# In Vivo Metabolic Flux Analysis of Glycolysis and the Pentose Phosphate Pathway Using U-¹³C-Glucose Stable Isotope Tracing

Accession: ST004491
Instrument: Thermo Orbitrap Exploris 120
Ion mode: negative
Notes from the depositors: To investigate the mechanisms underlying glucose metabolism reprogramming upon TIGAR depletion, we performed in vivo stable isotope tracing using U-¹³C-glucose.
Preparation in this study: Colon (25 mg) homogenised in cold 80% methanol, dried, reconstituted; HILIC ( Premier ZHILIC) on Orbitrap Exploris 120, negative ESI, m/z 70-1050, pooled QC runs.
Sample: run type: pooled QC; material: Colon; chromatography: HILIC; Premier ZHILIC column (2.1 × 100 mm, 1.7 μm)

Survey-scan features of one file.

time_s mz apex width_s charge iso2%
263 974.3280 4.8e4 2 - -
263 693.1782 4.7e4 2 - -
263 713.1812 4.5e4 2 - -
263 1014.3448 4.5e4 2 - -
263 480.1227 4.4e4 2 - -
263 524.1276 4.4e4 6 - -
263 631.1778 4.4e4 2 - -
263 805.1703 4.1e4 2 - -
263 771.1855 4.0e4 1 - -
263 590.0781 3.7e4 2 - -
263 769.1732 3.6e4 5 - -
263 997.3062 3.6e4 2 - -
263 494.1985 3.0e4 2 - -
263 642.2378 3.0e4 2 - -
263 466.0649 2.9e4 2 - -
263 740.1993 2.7e4 2 - -
263 647.1510 2.5e4 5 - -
264 994.3269 2.3e5 5 1 -
264 1010.3009 1.5e5 5 1 19
264 659.2670 1.4e5 3 1 8
264 888.2810 1.1e5 5 - -
264 1041.2519 1.0e5 4 1 17
264 444.1720 7.9e4 2 - -
264 899.3409 7.8e4 3 1 -
264 424.5788 5.8e4 6 2 -
264 895.3129 4.3e4 5 1 -
264 1006.3039 4.1e4 4 1 -
264 492.1004 4.0e4 2 - -
264 869.2792 3.9e4 5 1 -
264 414.1281 3.3e4 3 - -
264 989.4460 2.8e4 4 - -
264 916.7662 2.6e4 3 2 -
264 749.2032 2.5e4 4 - -
264 965.2988 2.1e4 4 - -
264 520.1221 1.6e5 3 2 -
264 929.3007 1.5e5 4 - -
264 699.2265 8.6e4 5 - -
264 414.0933 4.2e4 5 - -
264 1045.3178 3.4e4 3 2 -
264 528.0534 2.6e4 4 - -
264 543.0558 2.4e4 23 - -
265 648.6733 1.5e5 3 2 -
265 905.7751 1.3e5 3 2 -
265 1034.3265 1.2e5 3 2 -
265 493.2148 4.9e4 3 - -
265 505.2147 4.5e4 8 1 -
265 732.3443 2.0e4 5 - -
265 777.2246 1.4e5 3 2 -
265 813.3054 1.0e5 3 1 -
265 816.3067 5.5e4 3 1 -
265 711.2277 3.6e4 4 - -
265 549.1743 3.6e4 5 - -
265 457.1671 3.4e4 3 - -
265 988.3108 3.2e4 5 1 -
265 442.2301 2.3e4 3 - -
266 942.3129 1.7e5 4 1 18
266 956.3291 1.3e5 4 - -
266 442.1243 1.2e5 5 1 -
266 930.3016 7.1e4 4 - -
266 685.2106 5.8e4 4 1 -
266 418.1827 5.5e4 6 1 -
266 888.2340 3.5e4 5 1 -
266 454.1244 3.5e4 5 - -
266 731.2067 3.2e4 5 - -
266 887.2399 2.4e4 4 - -
266 667.1994 2.3e4 3 - -
267 833.2939 2.8e5 5 1 9
267 707.1932 1.6e5 5 1 6
267 868.2771 1.5e5 5 - -
267 645.2509 1.1e5 3 1 -
267 723.1673 8.8e4 5 1 -
267 934.3060 8.0e4 2 - -
267 410.0983 6.7e4 6 - -
267 964.2947 5.7e4 2 - -
267 890.2791 4.9e4 3 - -
267 580.2478 3.3e4 6 - -
267 889.2836 3.0e4 5 - -
267 904.2557 2.6e4 5 - -
267 896.3556 2.2e4 2 - -
267 875.3420 2.5e5 2 1 -
267 957.3437 1.8e5 2 1 8
267 984.3567 1.8e5 2 1 10
267 727.2539 1.0e5 3 1 -
267 618.2405 8.0e4 3 - -
267 924.3372 6.5e4 2 - -
267 915.2929 6.1e4 3 - -
267 611.1745 5.5e4 6 - -
267 574.1046 5.2e4 3 - -
267 1000.3281 5.1e4 2 1 -
267 548.0678 5.0e4 3 - -
267 897.3211 5.0e4 3 - -
267 532.0937 4.9e4 3 - -
267 743.2279 4.7e4 2 - -
267 973.3198 4.1e4 3 1 -
267 677.2035 3.9e4 3 - -
267 822.3042 3.7e4 4 1 -
267 693.1771 3.3e4 3 - -
267 789.1968 3.0e4 2 1 -
267 590.0783 2.6e4 2 - -
267 828.2618 2.2e4 3 - -
267 700.2434 1.0e5 2 1 -
267 782.2461 9.0e4 2 1 -
267 798.2200 5.7e4 2 1 -
267 716.2175 5.2e4 3 1 -
267 960.3119 4.9e4 2 1 47
267 809.2569 4.8e4 2 1 -
267 640.2226 3.7e4 2 - -
267 1039.3491 3.7e4 2 1 -
267 891.2548 3.3e4 3 - -
267 667.2339 3.3e4 2 - -
267 703.2102 3.2e4 2 - -
267 870.2495 3.0e4 2 1 -
267 785.2162 3.0e4 3 - -
267 864.2449 3.0e4 2 - -
267 825.2310 2.9e4 3 1 -
267 979.3278 2.7e4 2 - -
267 619.1259 2.6e4 2 - -
267 656.1074 2.6e4 2 - -
267 713.1807 2.5e4 3 - -
267 672.0810 2.5e4 2 - -
267 722.2253 2.2e4 2 - -
267 740.2026 2.0e4 2 - -
268 854.2760 4.2e4 2 1 -
268 827.2691 3.1e4 2 - -
268 701.1293 2.4e4 2 - -
268 573.1799 2.1e4 3 - -
268 758.2026 2.1e4 2 1 -
269 446.1516 1.0e5 6 1 -
269 473.1625 7.0e4 7 1 -
269 462.0921 5.0e4 4 1 -
269 444.0266 2.0e4 4 - -
269 395.0660 2.1e4 3 - -
270 423.5711 2.4e4 7 - -
271 404.1046 6.8e4 3 1 -
271 487.1784 2.9e4 7 1 -
271 564.1704 2.8e4 4 1 35
271 591.1894 2.5e4 3 1 -
271 420.9912 2.1e4 3 - -
272 530.0895 7.4e4 3 1 -
272 776.2582 5.8e4 3 1 9
272 456.1037 4.0e4 3 1 -
272 393.0764 3.5e4 4 - -
272 560.0895 2.4e4 3 - -
272 749.2392 1.3e5 3 1 38
272 552.0717 7.2e4 3 1 -
272 568.0448 6.6e4 2 1 -
272 435.1233 4.3e4 6 1 -
272 462.1343 3.8e4 4 1 -
272 466.9934 3.5e4 3 - -
272 482.9663 3.1e4 3 - -
272 899.1335 3.0e4 3 - -
272 564.9692 3.0e4 3 - -
272 883.1593 2.6e4 3 - -
272 400.9646 2.1e4 3 - -
272 809.1725 2.1e4 3 1 -
272 666.0230 2.0e4 3 - -
273 713.2627 1.9e5 3 1 8
273 639.1871 1.8e5 3 1 6
273 486.9994 1.1e5 3 1 40
273 526.1084 1.1e5 3 1 -
273 504.2638 1.1e5 3 1 8
273 484.9995 8.9e4 3 - -
273 655.1611 6.2e4 3 1 13
273 650.0488 5.3e4 3 1 -
273 634.0750 5.1e4 3 1 -
273 482.9993 3.7e4 3 - -
273 484.0488 3.3e4 21 - -
273 732.0522 3.1e4 3 - -
273 565.2014 2.9e4 9 - -
273 404.1674 2.8e4 3 - -
273 661.1694 2.6e4 3 - -
273 390.1018 2.5e4 3 1 -
273 554.0258 2.4e4 3 - -
273 456.0495 2.4e4 3 - -
273 716.0793 2.3e4 3 - -
273 390.0186 2.2e4 4 - -
273 677.1438 2.2e4 3 - -
274 449.1891 1.6e5 3 1 -
274 606.2634 8.4e4 3 1 -
274 484.0001 6.9e4 4 - -
274 481.0014 6.8e4 3 - -
274 486.0003 5.5e4 3 - -
274 547.1690 5.0e4 3 1 -
274 546.0759 3.9e4 4 1 -
274 646.2155 3.3e4 4 2 -
274 463.2040 3.2e4 3 - -
274 401.0755 3.0e4 3 - -
274 472.0221 3.0e4 3 - -
274 557.0666 3.0e4 3 - -
274 467.1743 2.3e4 3 1 -
274 621.1759 2.3e4 3 - -
274 523.2259 8.4e4 2 1 -
274 417.5711 6.9e4 5 2 -
274 394.0731 5.2e4 2 - -
274 410.9874 4.3e4 4 - -
274 426.9614 3.0e4 4 - -
274 410.0474 2.2e4 3 - -
274 403.0001 2.2e4 4 - -
274 469.0293 2.2e4 6 - -
274 476.0771 2.1e4 3 - -
274 590.9680 2.1e4 4 - -
276 836.1496 2.8e4 4 1 13
280 716.2251 2.8e4 3 1 -
280 509.2101 3.4e4 3 1 -
284 542.0696 2.1e5 3 1 4
284 564.0515 6.3e4 3 1 9
284 420.0978 2.5e4 3 1 -
285 580.0254 2.8e4 3 1 -
285 442.0791 2.4e4 3 1 -
285 502.1013 2.0e4 3 - -
286 791.1388 1.6e5 3 1 6
286 807.1124 1.5e5 3 1 -
286 889.1165 7.0e4 3 1 17
286 873.1416 6.0e4 3 1 -
286 971.1193 3.5e4 3 1 -
286 605.1961 3.1e4 3 - -
286 780.0503 3.0e4 4 - -
286 785.1265 2.8e4 2 - -
286 546.5767 2.7e4 7 - -
286 462.1742 2.3e4 2 - -
286 823.0864 2.3e4 3 - -
286 955.1450 2.3e4 3 - -
286 905.0893 2.1e4 2 - -
286 961.0827 2.0e4 4 - -
287 856.0431 1.2e5 4 1 14
287 632.2145 9.9e4 3 1 -
287 790.0145 9.9e4 4 1 33
287 769.1567 9.2e4 2 1 -
287 808.0699 6.1e4 3 1 -
287 938.0469 5.9e4 4 1 28
287 824.0441 5.8e4 3 1 -
287 749.9972 4.8e4 4 1 -
287 918.5605 3.8e4 2 1 -
287 761.2468 3.7e4 2 - -
287 831.9995 3.1e4 3 - -
287 851.1637 3.1e4 3 - -
287 605.0520 2.7e4 2 2 -
287 751.9785 2.7e4 2 - -
287 865.0729 2.4e4 3 - -
287 893.9997 2.4e4 4 1 30
287 777.0132 2.1e4 4 1 -
287 818.0074 2.1e4 3 - -
287 1001.0870 2.1e4 4 - -
287 774.0410 2.5e5 3 1 15
287 758.0671 2.4e5 3 1 6
287 632.0172 2.3e5 3 1 11
287 616.0431 2.1e5 3 1 6
287 881.1278 1.3e5 2 1 15
287 714.0201 1.2e5 3 1 11
287 652.0197 1.1e5 3 1 29
287 667.9939 1.1e5 3 1 36
287 919.0852 1.0e5 3 1 21
287 602.0481 9.4e4 3 2 -
287 708.0120 9.3e4 3 1 28
287 840.0692 8.8e4 3 1 12
287 910.5733 8.2e4 3 2 -
287 695.0129 8.1e4 3 1 -
287 679.0382 7.9e4 3 1 -
287 657.0575 7.2e4 3 1 -
287 672.0042 7.0e4 3 - -
287 729.9941 7.0e4 4 1 21
287 786.0886 6.9e4 3 1 12
287 872.0172 6.5e4 4 1 23
287 796.0235 6.0e4 3 1 -
287 594.5636 6.0e4 3 - -
287 897.1011 5.7e4 2 1 -
287 859.1457 5.6e4 3 1 -
287 647.9913 5.2e4 3 - -
287 1028.4508 5.1e4 3 1 -
287 902.5869 4.9e4 2 - -
287 591.1888 4.6e4 3 1 -
287 752.0506 4.1e4 3 - -
287 954.0189 4.0e4 4 1 -
287 802.0623 3.9e4 3 - -
287 693.9876 3.9e4 3 - -
287 478.0235 3.7e4 2 - -
287 698.0480 3.5e4 4 1 -
287 901.1440 3.3e4 3 1 -
287 811.9964 3.1e4 4 - -
287 627.9974 3.1e4 3 - -
287 935.0612 3.1e4 2 - -
287 765.9689 2.7e4 3 - -
287 550.2362 2.6e4 2 - -
287 719.0770 2.6e4 3 - -
287 761.0420 2.5e4 3 - -
287 746.0717 2.5e4 3 - -
287 1020.0487 2.5e4 3 - -
287 887.9910 2.5e4 3 - -
287 720.1436 2.4e4 3 - -
287 720.2201 2.3e4 3 - -
287 816.0270 2.2e4 4 - -
287 736.0024 2.1e4 3 - -
287 683.9673 2.1e4 4 - -
287 847.9737 2.1e4 3 - -
287 762.0445 2.1e4 3 - -
287 985.1127 2.1e4 2 - -
287 850.0289 2.0e4 3 - -
288 973.1658 1.4e5 3 1 15
288 903.1118 1.3e5 2 1 -
288 995.1481 9.5e4 2 1 -
288 1011.1218 7.3e4 2 1 22
288 1033.1033 7.3e4 2 1 -
288 1017.1294 6.2e4 2 1 22
288 670.0471 5.5e4 4 1 -
288 989.1404 5.2e4 2 1 -
288 734.0233 5.2e4 3 1 -
288 922.0727 3.9e4 3 1 -
288 878.0249 3.5e4 4 - -
288 628.9975 2.9e4 3 1 -
288 673.0336 2.6e4 4 - -
288 687.1508 2.4e4 3 - -
288 630.0385 2.2e4 3 - -
288 923.1278 2.0e4 4 - -
288 757.0321 2.0e4 3 - -
288 416.0533 7.4e4 3 1 -
288 482.0827 5.8e4 3 1 -
288 784.1489 4.8e4 5 1 -
288 634.0693 2.9e4 3 - -
288 557.0661 2.3e4 11 - -
289 400.0793 1.8e5 3 1 -
289 498.0571 3.7e4 3 - -
289 445.1308 3.1e4 4 - -
289 422.0614 2.1e4 3 - -
289 520.0384 2.0e4 2 - -
290 831.0999 4.3e4 4 - -
290 847.0741 3.8e4 3 - -
290 866.0976 3.4e4 3 - -
290 882.0717 3.2e4 4 - -
290 408.1620 8.8e4 4 1 -
290 615.1350 7.0e4 3 - -
290 809.1179 6.7e4 4 1 -
290 860.0889 6.1e4 3 1 26
290 713.0690 5.8e4 2 - -
290 460.0587 4.1e4 3 - -
290 637.1170 3.8e4 3 - -
290 432.0883 3.5e4 2 - -
290 729.0422 3.3e4 5 - -
290 558.0344 3.0e4 2 - -
290 631.1077 2.9e4 2 - -
290 400.0371 2.8e4 3 - -
290 653.0906 2.5e4 2 - -
290 795.0736 2.3e4 5 - -
290 591.0476 2.3e4 3 - -
290 411.1261 2.2e4 3 - -
291 549.0632 1.9e5 4 1 -
291 473.0684 1.8e5 4 1 -
291 770.1266 1.7e5 4 1 -
291 844.1149 1.5e5 3 1 12
291 615.0924 9.6e4 2 - -
291 489.0423 8.4e4 4 - -
291 868.1022 8.1e4 2 - -
291 762.0563 6.5e4 2 - -
291 536.0633 5.2e4 2 - -
291 746.0819 5.2e4 2 - -
291 647.0389 5.1e4 2 - -
291 1007.1629 4.7e4 2 - -
291 999.0948 4.5e4 2 - -
291 742.1675 4.5e4 3 1 -
291 773.1009 4.5e4 2 - -
291 789.0757 4.5e4 2 - -
291 884.0749 4.1e4 4 - -
291 587.0188 4.1e4 2 - -
291 808.0818 3.8e4 4 - -
291 509.2097 3.6e4 7 - -
291 555.0719 3.6e4 2 - -
291 535.0610 3.6e4 4 - -
291 726.0778 3.5e4 2 - -
291 525.0187 3.5e4 2 - -
291 660.2113 3.4e4 3 - -
291 559.0877 3.4e4 5 - -
291 825.0906 3.2e4 4 - -
291 824.0564 3.1e4 1 - -
291 710.1033 2.4e4 4 - -
291 438.1659 2.2e4 2 - -
291 653.0488 2.2e4 4 - -
291 665.0952 2.2e4 4 - -
291 764.0552 2.1e4 4 - -
291 632.0684 2.0e4 4 - -
291 681.0683 2.0e4 4 - -
291 551.0111 9.4e4 3 - -
291 718.2167 8.0e4 4 - -
291 722.3094 7.3e4 4 1 -
291 722.0680 6.1e4 3 - -
291 572.2332 5.2e4 3 - -
291 471.1509 3.3e4 4 - -
291 478.1391 3.1e4 3 - -
291 536.2202 3.0e4 3 - -
291 1001.1517 2.9e4 3 - -
291 923.2438 2.4e4 3 - -
291 593.1537 2.1e4 2 - -
292 935.1247 2.1e5 3 1 60
292 504.2632 6.9e4 5 1 -
292 485.0241 5.3e4 3 - -
292 953.0892 4.1e4 3 1 75
292 528.1691 3.3e4 4 - -
292 915.1358 3.2e4 2 - -
292 858.1677 2.7e4 2 - -
292 578.1530 2.3e4 2 - -
292 901.2622 2.3e4 3 - -
292 780.0852 2.1e4 3 - -
